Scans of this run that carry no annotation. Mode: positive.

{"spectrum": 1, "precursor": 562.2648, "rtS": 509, "peak_list": {"560.3938": 999,"551.8780": 975,"502.3272": 871,"501.3197": 697,"227.1046": 639,"223.1322": 616,"215.1285": 604,"225.2612": 581,"229.1181": 581,"504.2735": 581,"463.2460": 569,"133.9794": 558,"559.8958": 558,"320.1695": 546}}

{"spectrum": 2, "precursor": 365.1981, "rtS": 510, "peak_list": {"235.1270": 999,"194.1254": 630,"363.1552": 564,"223.1291": 491,"347.2552": 405,"177.1248": 396,"165.0867": 336,"349.2664": 290,"110.0293": 287,"363.2453": 267,"226.9470": 251,"123.0375": 224,"213.1429": 224,"142.0171": 218}}

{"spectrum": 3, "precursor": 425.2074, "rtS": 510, "peak_list": {"151.0719": 999,"423.3061": 943,"423.3202": 876,"192.1118": 674,"213.1283": 573,"217.1149": 573,"175.1501": 561,"185.1237": 561,"245.1566": 561,"247.1389": 550,"161.1315": 539,"274.2283": 527,"410.2752": 527,"188.0810": 516}}

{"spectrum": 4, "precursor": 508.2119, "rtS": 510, "peak_list": {"480.2686": 999,"162.0545": 962,"208.0677": 919,"173.1316": 716,"428.2621": 617,"467.7186": 611,"434.2700": 567,"145.1011": 555,"257.2227": 493,"190.0488": 475,"237.0817": 419,"481.2634": 388,"175.1466": 370,"201.1646": 370}}

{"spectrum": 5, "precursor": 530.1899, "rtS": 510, "peak_list": {"527.2966": 999,"499.7577": 659,"509.2683": 659,"105.0717": 648,"274.1229": 604,"324.1339": 604,"163.1240": 582,"239.1467": 571,"450.7485": 560,"483.2686": 560,"501.7926": 549,"299.1226": 527,"495.3465": 516,"257.0969": 505}}

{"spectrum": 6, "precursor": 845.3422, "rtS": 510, "peak_list": {"571.2623": 999,"185.1569": 365,"498.8907": 277,"459.2505": 270,"497.3186": 251,"572.2769": 243,"827.4762": 236,"531.2721": 232,"258.1860": 224,"555.2478": 224,"843.5066": 220,"830.4778": 217,"481.2041": 205,"335.1376": 201}}

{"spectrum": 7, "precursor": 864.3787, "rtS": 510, "peak_list": {"590.3061": 999,"591.3101": 277,"572.3011": 273,"862.4941": 238,"273.2234": 230,"549.2998": 217,"357.2013": 213,"548.2974": 211,"860.5413": 172,"356.2222": 142,"587.2556": 142,"355.2310": 139,"427.2195": 137,"425.2674": 133}}

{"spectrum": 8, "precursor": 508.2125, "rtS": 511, "peak_list": {"462.2597": 999,"208.0612": 767,"190.0497": 720,"162.0514": 636,"145.1024": 488,"159.1198": 440,"173.1279": 416,"480.2718": 410,"479.2756": 387,"175.1532": 380,"255.2080": 380,"336.2182": 369,"505.3429": 369,"188.0268": 357}}

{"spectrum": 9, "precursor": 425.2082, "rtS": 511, "peak_list": {"151.0732": 999,"153.0484": 757,"257.2315": 656,"315.1630": 615,"357.2189": 615,"409.3194": 575,"233.1178": 565,"423.2895": 545,"390.2814": 535,"175.0794": 515,"217.0890": 494,"145.1000": 484,"170.1023": 464,"397.1948": 464}}

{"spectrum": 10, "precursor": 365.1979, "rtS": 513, "peak_list": {"235.1294": 999,"236.1329": 114,"234.1208": 108,"362.6834": 62,"224.0630": 57,"348.2612": 52,"363.1554": 52,"271.1306": 49,"347.2530": 49,"341.6868": 46,"347.2929": 45,"133.1037": 44,"221.0530": 44,"262.2244": 41}}

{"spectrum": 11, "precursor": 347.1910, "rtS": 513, "peak_list": {"345.2326": 999,"137.1071": 891,"174.1302": 830,"158.9632": 753,"163.1117": 753,"284.1026": 753,"141.1249": 722,"133.1060": 707,"201.1635": 707,"266.9432": 707,"143.0818": 676,"145.1024": 661,"173.0868": 661,"189.1691": 661}}

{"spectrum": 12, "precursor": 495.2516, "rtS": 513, "peak_list": {"493.2834": 999,"226.9509": 761,"175.1531": 681,"190.1391": 670,"304.1376": 647,"360.1357": 624,"150.1429": 613,"242.0083": 613,"221.1429": 602,"401.2819": 568,"409.1485": 568,"467.7327": 556,"473.7508": 556,"257.1326": 533}}

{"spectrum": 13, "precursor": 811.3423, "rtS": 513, "peak_list": {"809.4540": 999,"517.2723": 370,"535.2889": 275,"259.2075": 225,"809.5596": 218,"317.2104": 200,"373.2752": 193,"518.2884": 180,"457.2064": 178,"243.9436": 163,"807.5474": 135,"472.2751": 130,"516.2262": 128,"536.3023": 128}}

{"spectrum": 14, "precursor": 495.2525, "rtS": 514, "peak_list": {"226.9538": 999,"493.2918": 895,"483.2477": 643,"140.0796": 574,"177.1098": 574,"246.0770": 539,"358.2122": 539,"469.7528": 521,"165.0206": 504,"481.7709": 504,"482.7316": 504,"493.4930": 504,"91.0573": 478,"455.0091": 478}}

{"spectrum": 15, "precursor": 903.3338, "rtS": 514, "peak_list": {"273.2170": 999,"543.2704": 808,"544.2836": 407,"587.2568": 385,"900.5296": 291,"481.2507": 261,"559.2714": 256,"863.5327": 253,"833.4906": 250,"899.5560": 248,"845.4969": 226,"457.2522": 224,"497.3417": 210,"245.1508": 205}}

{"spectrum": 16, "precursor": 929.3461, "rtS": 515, "peak_list": {"926.5399": 999,"927.5406": 914,"273.2219": 809,"927.4862": 743,"329.0673": 605,"373.2717": 519,"883.4724": 513,"577.2678": 493,"890.5270": 480,"865.5277": 454,"611.2534": 447,"845.5220": 434,"655.2852": 414,"637.2668": 395}}

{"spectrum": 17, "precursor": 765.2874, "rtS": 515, "peak_list": {"653.2938": 999,"551.3480": 984,"231.1169": 969,"373.2722": 955,"374.2693": 805,"288.9200": 791,"430.1921": 791,"332.0708": 746,"375.2747": 731,"191.1033": 716,"328.0835": 716,"357.8847": 701,"415.1915": 701,"681.2957": 701}}

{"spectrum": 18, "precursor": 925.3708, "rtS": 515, "peak_list": {"273.2201": 999,"921.5214": 941,"923.5195": 835,"922.0044": 809,"923.0059": 698,"878.5403": 544,"922.5280": 518,"255.2074": 502,"886.5350": 407,"562.2831": 402,"655.2844": 375,"559.2750": 370,"503.2789": 338,"495.3420": 322}}

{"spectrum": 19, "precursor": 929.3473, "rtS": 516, "peak_list": {"925.5395": 999,"273.2209": 885,"927.5238": 658,"495.3428": 538,"867.5289": 471,"913.5409": 471,"655.2857": 414,"321.0617": 409,"373.2712": 388,"274.2277": 383,"653.3188": 383,"909.5103": 383,"653.2823": 357,"883.4924": 347}}

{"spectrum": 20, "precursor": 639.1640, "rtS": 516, "peak_list": {"565.2458": 999,"538.2552": 665,"451.2108": 648,"521.2538": 501,"637.3016": 477,"466.2313": 457,"452.2118": 433,"494.2499": 433,"537.2487": 409,"539.2543": 409,"522.2628": 372,"523.2499": 286,"480.2651": 259,"503.2412": 259}}

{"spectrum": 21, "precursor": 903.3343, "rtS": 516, "peak_list": {"543.2744": 999,"273.2202": 973,"901.5414": 707,"544.2740": 604,"587.2563": 584,"860.5256": 579,"447.2400": 543,"457.2504": 518,"463.2455": 481,"269.0385": 446,"426.2665": 440,"588.2576": 435,"571.2594": 410,"443.2732": 405}}

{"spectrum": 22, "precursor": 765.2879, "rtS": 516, "peak_list": {"373.2707": 999,"413.2491": 564,"655.4006": 546,"747.9088": 527,"414.2872": 500,"131.0864": 472,"261.1455": 472,"273.1827": 463,"530.6375": 463,"551.3658": 444,"602.4578": 444,"239.1406": 435,"309.1858": 435,"607.4225": 425}}

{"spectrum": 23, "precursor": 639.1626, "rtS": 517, "peak_list": {"538.2534": 999,"466.2335": 721,"565.2430": 584,"566.2447": 494,"452.2135": 471,"493.2560": 410,"539.2546": 406,"521.2508": 379,"451.2094": 359,"494.2648": 290,"465.2254": 252,"492.2131": 238,"547.2307": 232,"503.2423": 216}}

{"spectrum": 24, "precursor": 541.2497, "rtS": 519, "peak_list": {"423.2862": 999,"475.2824": 966,"492.2423": 884,"509.2596": 868,"200.9532": 851,"273.2112": 851,"337.1442": 835,"381.2027": 819,"501.2983": 819,"161.0646": 802,"193.8691": 802,"538.3354": 802,"274.2252": 786,"335.1596": 786}}

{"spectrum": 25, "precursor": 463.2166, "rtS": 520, "peak_list": {"341.2119": 999,"432.2701": 968,"242.2060": 951,"440.2496": 951,"227.0720": 920,"151.0706": 872,"109.0597": 825,"163.1436": 793,"166.0932": 793,"190.0867": 777,"281.1017": 777,"425.2864": 761,"207.0348": 746,"460.2827": 746}}

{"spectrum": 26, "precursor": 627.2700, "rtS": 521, "peak_list": {"495.2686": 999,"553.3370": 443,"561.3743": 410,"365.2016": 394,"155.0338": 351,"625.4104": 351,"625.3759": 346,"524.3043": 335,"397.8411": 324,"511.3039": 324,"513.3207": 318,"170.0659": 313,"488.5458": 313,"624.3773": 313}}

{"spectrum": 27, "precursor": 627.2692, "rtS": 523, "peak_list": {"495.2716": 999,"496.2687": 510,"625.3804": 347,"518.2977": 272,"514.3461": 268,"503.2468": 259,"339.1602": 247,"599.3605": 247,"201.1703": 243,"177.1161": 238,"226.9507": 238,"137.1115": 222,"311.2465": 213,"497.3140": 213}}

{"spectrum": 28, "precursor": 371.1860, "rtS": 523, "peak_list": {"300.9735": 999,"353.3364": 981,"215.1433": 963,"301.1427": 945,"260.8915": 927,"301.1781": 927,"109.1033": 872,"284.1221": 708,"340.1723": 708,"312.2408": 690,"368.1464": 690,"291.1784": 672,"369.2372": 672,"327.0890": 654}}

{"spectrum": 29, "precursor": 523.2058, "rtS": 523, "peak_list": {"377.2079": 999,"378.2132": 488,"520.3071": 436,"221.1121": 284,"521.3107": 251,"195.0039": 216,"376.2011": 210,"521.4099": 193,"190.1332": 187,"490.4206": 178,"463.1085": 169,"270.3148": 152,"410.7550": 152,"465.3077": 146}}

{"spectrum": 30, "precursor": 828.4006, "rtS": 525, "peak_list": {"825.4752": 999,"826.4821": 891,"554.3223": 816,"591.3045": 816,"408.3138": 795,"441.2621": 762,"221.1090": 644,"357.2053": 634,"781.4476": 634,"700.3973": 602,"399.2990": 591,"149.1278": 526,"305.1757": 526,"524.3315": 526}}

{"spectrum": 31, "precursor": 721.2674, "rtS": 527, "peak_list": {"717.4714": 999,"718.4748": 693,"719.4809": 471,"526.2697": 294,"231.0623": 278,"609.2777": 278,"719.4109": 254,"413.1786": 226,"712.3356": 218,"211.1463": 205,"273.2377": 201,"507.3209": 201,"581.2951": 201,"169.0243": 197}}

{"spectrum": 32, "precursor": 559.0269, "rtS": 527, "peak_list": {"355.0669": 999,"556.3142": 876,"518.2258": 861,"512.2639": 815,"355.2206": 784,"193.0915": 753,"461.2396": 723,"261.0107": 707,"223.0672": 677,"301.0567": 677,"166.1650": 646,"281.0618": 646,"300.0578": 646,"419.1945": 630}}

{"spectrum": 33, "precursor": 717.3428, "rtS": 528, "peak_list": {"304.1789": 999,"715.4182": 999,"107.0864": 904,"507.3399": 904,"159.1211": 856,"702.4076": 841,"277.1828": 825,"287.1436": 825,"638.7139": 825,"419.3045": 777,"650.8450": 777,"168.0608": 762,"275.2016": 762,"149.1032": 745}}

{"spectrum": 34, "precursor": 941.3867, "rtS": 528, "peak_list": {"903.4998": 999,"904.5048": 647,"859.5097": 114,"905.5134": 104,"903.6021": 103,"938.5105": 90,"531.2744": 84,"904.5978": 80,"860.5092": 79,"585.2780": 74,"586.2943": 74,"909.5006": 73,"939.5349": 67,"273.2200": 61}}

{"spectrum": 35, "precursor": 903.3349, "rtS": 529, "peak_list": {"585.2784": 999,"859.5157": 926,"860.5126": 689,"273.2213": 590,"586.2842": 396,"901.5327": 343,"899.5617": 340,"545.2957": 287,"889.5325": 254,"900.4941": 247,"863.4425": 237,"882.5623": 231,"145.1000": 224,"861.5148": 221}}

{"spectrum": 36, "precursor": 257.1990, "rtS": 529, "peak_list": {"215.1992": 999,"121.1098": 859,"159.1363": 812,"167.1413": 812,"117.0883": 775,"112.0916": 532,"137.1304": 485,"125.0990": 476,"173.1546": 476,"177.1602": 467,"201.1622": 439,"95.0805": 420,"103.0702": 420,"157.0896": 420}}

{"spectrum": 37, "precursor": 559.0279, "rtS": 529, "peak_list": {"301.2091": 999,"302.2135": 390,"373.0920": 247,"557.3636": 165,"450.2047": 124,"223.0661": 113,"150.1283": 110,"556.3124": 108,"299.0577": 106,"495.2585": 104,"498.1099": 104,"109.0993": 100,"227.0352": 100,"297.0757": 100}}

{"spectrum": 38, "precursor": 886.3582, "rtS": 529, "peak_list": {"882.5228": 999,"883.5288": 844,"439.2485": 421,"440.2479": 355,"590.2821": 203,"273.2192": 185,"884.5286": 166,"607.2782": 120,"608.2947": 114,"441.2480": 107,"165.0192": 98,"609.2889": 97,"589.2752": 94,"289.0748": 92}}

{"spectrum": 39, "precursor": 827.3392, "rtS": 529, "peak_list": {"824.4802": 999,"825.4937": 691,"591.3122": 574,"273.2173": 564,"554.3303": 484,"659.3740": 436,"519.2822": 404,"781.4492": 399,"739.4128": 362,"411.1189": 356,"592.3267": 351,"345.2415": 335,"675.3650": 329,"405.2937": 319}}

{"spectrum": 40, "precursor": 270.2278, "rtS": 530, "peak_list": {"137.1327": 999,"215.1875": 999,"74.1026": 933,"131.0867": 883,"174.8241": 833,"119.0841": 750,"229.2242": 733,"135.1176": 716,"197.1273": 716,"100.0109": 699,"187.1438": 699,"162.1272": 666,"123.1129": 632,"268.1948": 632}}

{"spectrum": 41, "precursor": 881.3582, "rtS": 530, "peak_list": {"439.1223": 999,"589.1099": 321,"440.1224": 312,"607.1204": 225,"273.1424": 223,"590.1207": 203,"332.9654": 155,"257.1512": 154,"608.1161": 132,"878.2764": 132,"879.3041": 124,"153.0138": 123,"509.1378": 106,"863.2546": 104}}

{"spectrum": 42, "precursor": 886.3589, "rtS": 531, "peak_list": {"882.2732": 999,"883.2772": 769,"440.1198": 684,"447.1225": 653,"884.2740": 600,"273.1414": 557,"439.1189": 527,"274.1453": 496,"441.1383": 488,"393.1672": 461,"608.1199": 454,"257.1519": 369,"609.1259": 365,"612.1211": 342}}

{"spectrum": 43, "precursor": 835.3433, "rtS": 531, "peak_list": {"832.3026": 999,"833.2856": 809,"831.2783": 474,"274.1396": 417,"257.1555": 392,"273.1449": 392,"543.1429": 345,"534.1407": 340,"284.9885": 335,"673.2441": 335,"415.1268": 309,"517.1277": 309,"149.0930": 299,"351.1276": 299}}

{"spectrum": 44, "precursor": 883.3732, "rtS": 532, "peak_list": {"881.0256": 999,"608.9608": 666,"865.0432": 465,"609.9653": 437,"429.0222": 410,"273.0703": 367,"439.0012": 312,"866.0419": 268,"152.9675": 255,"425.0299": 255,"275.0836": 253,"257.0832": 232,"606.9367": 210,"590.9554": 179}}

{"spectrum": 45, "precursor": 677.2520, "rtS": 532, "peak_list": {"674.0737": 999,"673.0839": 956,"586.0165": 702,"401.0674": 648,"668.0366": 627,"565.9367": 606,"267.0672": 585,"511.0337": 574,"253.9273": 563,"327.0114": 542,"588.9625": 542,"134.9983": 532,"306.9995": 532,"183.9724": 521}}

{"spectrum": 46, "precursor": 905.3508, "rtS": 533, "peak_list": {"630.9381": 999,"450.9955": 616,"631.9408": 457,"861.0527": 437,"504.9765": 427,"435.0113": 327,"423.0161": 287,"862.0555": 281,"903.0375": 263,"478.9717": 219,"833.0759": 217,"903.0018": 213,"452.0102": 193,"436.0183": 174}}

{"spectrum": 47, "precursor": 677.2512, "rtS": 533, "peak_list": {"674.0847": 999,"673.0862": 974,"564.9453": 427,"675.0892": 377,"289.1055": 352,"170.8871": 339,"109.0376": 333,"129.0031": 333,"146.0261": 333,"286.1502": 327,"324.8494": 314,"662.0573": 314,"145.0278": 308,"429.9280": 308}}

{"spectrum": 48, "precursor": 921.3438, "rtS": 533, "peak_list": {"447.0029": 999,"448.0061": 339,"919.0038": 277,"878.0400": 169,"562.9854": 140,"918.0413": 114,"916.9991": 112,"906.0121": 98,"427.0416": 97,"917.9935": 89,"859.0418": 85,"259.0080": 83,"478.9815": 81,"876.0200": 81}}

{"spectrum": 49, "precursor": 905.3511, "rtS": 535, "peak_list": {"505.1104": 999,"861.2983": 638,"632.1181": 453,"831.2902": 420,"109.0696": 413,"631.1098": 390,"451.1215": 354,"903.2734": 350,"902.2692": 304,"866.3260": 278,"407.1271": 271,"864.3219": 264,"862.2740": 251,"423.1365": 232}}

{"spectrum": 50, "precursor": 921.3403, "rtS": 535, "peak_list": {"447.1275": 999,"919.2503": 915,"448.1335": 174,"875.2239": 171,"918.3674": 151,"876.2941": 143,"605.1142": 134,"273.1424": 130,"651.1348": 127,"876.2492": 125,"917.2418": 125,"451.1178": 119,"583.1434": 119,"851.2745": 119}}

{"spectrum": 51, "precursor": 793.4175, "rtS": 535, "peak_list": {"159.0703": 999,"790.3873": 978,"145.0663": 819,"273.1469": 766,"722.1932": 766,"408.1997": 701,"635.2911": 691,"279.0078": 670,"789.2737": 648,"213.1113": 627,"205.0652": 606,"288.0559": 574,"127.0753": 563,"382.0241": 553}}

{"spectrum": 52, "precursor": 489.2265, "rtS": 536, "peak_list": {"468.7474": 999,"429.2140": 752,"487.3553": 720,"322.3919": 698,"454.7497": 623,"447.2597": 612,"125.1055": 591,"227.0269": 591,"145.0993": 580,"315.1765": 548,"338.1460": 526,"319.1418": 516,"451.2558": 516,"477.2513": 516}}

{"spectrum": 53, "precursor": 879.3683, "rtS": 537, "peak_list": {"570.2785": 999,"877.4932": 459,"273.2194": 413,"571.2863": 348,"604.3552": 242,"287.2376": 233,"875.5021": 226,"275.2367": 208,"589.2928": 199,"865.5145": 192,"588.2925": 186,"123.1348": 180,"175.1438": 177,"428.3158": 177}}

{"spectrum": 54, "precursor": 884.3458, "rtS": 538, "peak_list": {"570.2794": 999,"571.2856": 373,"881.5125": 351,"882.5084": 273,"427.2835": 189,"572.2802": 134,"273.2253": 130,"865.5236": 129,"867.5478": 113,"609.3080": 102,"880.4869": 90,"459.2770": 88,"866.5261": 88,"588.2891": 86}}

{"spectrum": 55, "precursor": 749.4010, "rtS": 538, "peak_list": {"679.3799": 999,"589.4935": 955,"258.1926": 865,"745.6002": 865,"681.4041": 850,"248.9944": 835,"311.2627": 835,"349.1042": 820,"455.2761": 790,"247.0265": 761,"586.4748": 745,"159.0708": 716,"272.0056": 671,"357.1695": 671}}

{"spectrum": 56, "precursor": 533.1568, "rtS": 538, "peak_list": {"500.2202": 999,"515.2424": 870,"531.3908": 574,"434.2442": 526,"435.2507": 449,"516.2397": 449,"486.2159": 444,"531.3547": 382,"501.2276": 363,"531.2859": 349,"485.2657": 344,"505.2506": 296,"433.1997": 287,"436.2571": 287}}

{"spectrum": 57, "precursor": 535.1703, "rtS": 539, "peak_list": {"435.2522": 999,"506.2266": 774,"447.2175": 666,"507.2710": 663,"533.2547": 645,"508.2772": 609,"515.2431": 414,"434.2419": 399,"433.2025": 387,"448.2185": 366,"461.2349": 366,"405.2041": 270,"463.2656": 258,"419.2227": 219}}

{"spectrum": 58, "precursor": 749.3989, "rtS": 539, "peak_list": {"747.5097": 999,"257.1832": 848,"91.0572": 801,"464.3213": 767,"380.1894": 720,"726.3438": 685,"158.9729": 662,"321.2461": 662,"332.1285": 639,"437.2903": 627,"171.1131": 616,"589.4934": 616,"135.1174": 604,"395.2613": 581}}

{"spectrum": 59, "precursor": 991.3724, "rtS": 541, "peak_list": {"947.5306": 999,"989.5359": 657,"944.5137": 559,"948.5358": 512,"273.2187": 440,"901.4957": 388,"899.5299": 383,"946.5106": 383,"573.2746": 373,"917.4941": 362,"907.5190": 321,"363.0861": 316,"871.4634": 316,"591.2237": 310}}

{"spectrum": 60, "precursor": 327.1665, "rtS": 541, "peak_list": {"284.2964": 999,"196.1781": 633,"123.1170": 373,"267.1344": 366,"191.1835": 346,"184.0991": 340,"285.2836": 340,"310.3203": 320,"163.1037": 293,"325.2161": 280,"121.0986": 273,"184.8882": 266,"180.1785": 260,"136.1232": 253}}

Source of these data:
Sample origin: Cyanobacteria
MS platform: maXis
Study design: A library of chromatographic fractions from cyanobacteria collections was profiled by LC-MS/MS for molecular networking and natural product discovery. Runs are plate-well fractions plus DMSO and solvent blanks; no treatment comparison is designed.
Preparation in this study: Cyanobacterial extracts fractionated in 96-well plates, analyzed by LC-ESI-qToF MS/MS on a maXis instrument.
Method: LC-ESI-qToF MS/MS, maXis
Dataset: Cyanobacteria
